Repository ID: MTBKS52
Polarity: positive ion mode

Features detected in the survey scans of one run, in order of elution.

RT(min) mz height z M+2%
14.69 539.197 3.9e1 - -
14.69 492.453 3.8e1 - -
14.69 506.460 3.8e1 - -
14.69 466.434 2.8e1 - -
14.69 546.500 2.8e1 - -
14.69 638.310 2.6e1 - -
14.69 554.558 2.0e1 - -
14.69 622.621 1.7e1 - -
14.70 311.257 4.4e1 1 -
14.70 523.502 2.4e1 - -
14.70 490.467 1.4e1 - -
14.70 254.890 1.2e1 - -
14.71 580.578 3.7e1 - -
14.71 590.574 2.7e1 - -
14.71 504.444 2.6e1 - -
14.71 443.331 1.8e1 - -
14.71 478.445 1.8e1 - -
14.71 586.523 1.3e1 - -
14.72 532.489 3.6e1 - -
14.72 271.095 1.4e1 - -
14.72 483.464 1.2e1 - -
14.73 560.514 2.9e1 - -
14.73 567.564 1.8e1 - -
14.73 614.558 1.7e1 - -
14.73 593.575 1.5e1 - -
14.73 469.449 1.5e1 - -
14.74 536.510 3.4e1 - -
14.74 576.546 2.7e1 - -
14.74 618.599 2.6e1 - -
14.74 620.604 2.2e1 - -
14.74 413.287 2.1e1 - -
14.74 224.985 2.0e1 - -
14.75 448.261 2.6e1 - -
14.75 138.975 2.4e1 - -
14.76 530.471 2.1e1 - -
14.76 577.559 2.0e1 - -
14.76 186.978 5.7e1 - -
14.76 539.187 4.6e1 - -
14.76 550.525 3.6e1 - -
14.76 313.273 2.8e1 - -
14.76 270.096 2.4e1 - -
14.76 483.481 1.8e1 - -
14.76 497.505 1.7e1 - -
14.76 291.882 1.4e1 - -
14.77 145.954 4.5e1 - -
14.77 562.535 3.5e1 - -
14.77 602.575 2.1e1 - -
14.77 476.414 1.5e1 - -
14.77 453.784 1.5e1 - -
14.77 185.985 1.1e1 - -
14.77 306.887 1.1e1 - -
14.78 552.541 3.5e1 - -
14.78 468.451 3.1e1 - -
14.78 165.987 3.0e1 - -
14.78 572.511 2.0e1 - -
14.79 113.014 4.9e1 - -
14.79 510.506 4.8e1 - -
14.79 101.071 3.8e1 - -
14.79 154.973 3.0e1 - -
14.79 546.489 2.8e1 - -
14.80 494.468 4.7e1 - -
14.80 512.515 3.2e1 - -
14.80 165.993 2.6e1 - -
14.80 539.539 1.8e1 - -
14.80 537.521 1.7e1 - -
14.80 494.819 1.6e1 - -
14.80 633.623 1.2e1 - -
14.80 244.881 1.1e1 - -
14.80 672.637 1.1e1 - -
14.81 140.995 6.3e1 - -
14.81 548.521 3.6e1 - -
14.81 520.482 3.6e1 - -
14.81 484.487 2.9e1 - -
14.81 478.436 2.7e1 - -
14.81 634.624 2.6e1 - -
14.81 470.470 2.4e1 - -
14.81 413.283 1.6e1 - -
14.81 454.441 2.4e1 - -
14.81 588.559 2.1e1 - -
14.81 514.543 1.4e1 - -
14.82 508.484 5.0e1 - -
14.82 509.475 2.0e1 - -
14.82 533.488 1.9e1 - -
14.82 662.654 1.8e1 - -
14.82 658.637 1.4e1 - -
14.82 101.968 1.3e1 - -
14.82 274.902 1.1e1 - -
14.83 524.523 3.7e1 - -
14.83 183.965 3.4e1 - -
14.83 624.634 2.5e1 - -
14.83 650.644 1.5e1 - -
14.83 595.605 1.5e1 - -
14.83 591.586 1.3e1 - -
14.84 243.883 5.6e1 - -
14.84 523.498 1.8e1 - -
14.84 516.444 1.5e1 - -
14.84 271.088 1.4e1 - -
14.85 518.473 4.1e1 - -
14.85 592.566 3.9e1 - -
14.85 608.608 3.6e1 1 -
14.85 560.521 3.5e1 - -
14.85 632.625 2.3e1 - -
14.85 540.196 2.0e1 - -
14.85 551.544 2.0e1 - -
14.85 500.528 1.2e1 - -
14.86 496.488 4.6e1 - -
14.86 590.568 2.6e1 - -
14.86 224.997 2.0e1 - -
14.87 566.568 4.1e1 - -
14.87 620.608 3.2e1 - -
14.87 270.098 2.7e1 - -
14.87 582.599 2.5e1 - -
14.87 578.557 4.4e1 - -
14.87 284.910 2.9e1 - -
14.87 466.438 2.9e1 - -
14.87 579.571 1.9e1 - -
14.88 518.466 3.3e1 - -
14.88 468.459 2.9e1 - -
14.88 602.549 2.7e1 - -
14.88 565.559 2.2e1 - -
14.89 510.494 4.9e1 - -
14.89 546.506 3.9e1 - -
14.89 537.195 3.1e1 - -
14.89 523.506 2.4e1 - -
14.89 140.958 2.4e1 - -
14.89 466.270 2.2e1 - -
14.89 545.488 1.2e1 - -
14.90 311.261 3.1e1 - -
14.90 656.625 1.3e1 - -
14.91 480.464 3.7e1 - -
14.91 311.254 3.3e1 - -
14.91 456.462 1.3e1 - -
14.92 550.528 4.9e1 - -
14.92 563.533 2.5e1 - -
14.92 575.530 1.8e1 - -
14.92 482.468 4.9e1 - -
14.92 622.620 2.8e1 - -
14.92 603.568 1.4e1 - -
14.93 494.473 4.9e1 1 -
14.93 138.977 2.9e1 - -
14.93 567.566 2.2e1 - -
14.93 466.250 1.9e1 - -
14.94 508.488 6.0e1 1 -
14.94 556.484 2.1e1 - -
14.94 644.609 2.0e1 - -
14.94 467.437 1.3e1 - -
14.94 612.546 1.2e1 - -
14.95 552.554 4.4e1 - -
14.95 492.458 4.1e1 - -
14.95 579.562 2.4e1 - -
14.95 146.983 1.9e1 - -
14.95 185.993 1.7e1 - -
14.95 513.515 1.6e1 - -
14.95 569.593 1.6e1 - -
14.95 661.635 1.2e1 - -
14.96 524.511 5.3e1 - -
14.96 606.595 4.5e1 - -
14.96 590.566 3.8e1 - -
14.96 512.523 3.8e1 - -
14.96 284.908 3.6e1 - -
14.96 448.255 2.6e1 - -
14.96 114.014 2.3e1 - -
14.96 499.499 1.6e1 - -
14.96 302.974 1.4e1 - -
14.97 566.556 5.3e1 - -
14.97 506.478 4.5e1 - -
14.97 620.609 3.7e1 - -
14.97 313.902 3.3e1 - -
14.97 509.490 3.1e1 - -
14.97 183.965 2.5e1 - -
14.97 650.653 2.1e1 - -
14.97 511.495 2.0e1 - -
14.97 633.616 1.8e1 - -
14.97 452.434 1.8e1 - -
14.97 631.603 1.6e1 - -
14.98 539.194 4.5e1 - -
14.98 602.560 2.4e1 - -
14.98 549.532 2.0e1 - -
14.98 195.992 1.5e1 - -
14.98 479.435 1.3e1 - -
14.98 241.887 6.6e1 - -
14.98 538.522 5.5e1 - -
14.98 546.503 4.5e1 1 -
14.98 586.538 2.6e1 - -
14.98 456.454 1.7e1 - -
14.98 595.613 1.7e1 - -
14.98 128.952 1.5e1 - -
14.98 621.621 1.3e1 - -
14.99 558.495 2.7e1 - -
14.99 178.989 2.6e1 - -
14.99 686.652 1.5e1 - -
14.99 124.960 1.2e1 - -
15.00 532.491 4.4e1 1 -
15.00 521.496 2.6e1 - -
15.00 527.250 1.6e1 - -
15.01 165.991 5.3e1 - -
15.01 480.455 4.1e1 - -
15.01 245.881 3.7e1 - -
15.01 470.469 3.0e1 - -
15.01 100.958 2.6e1 - -
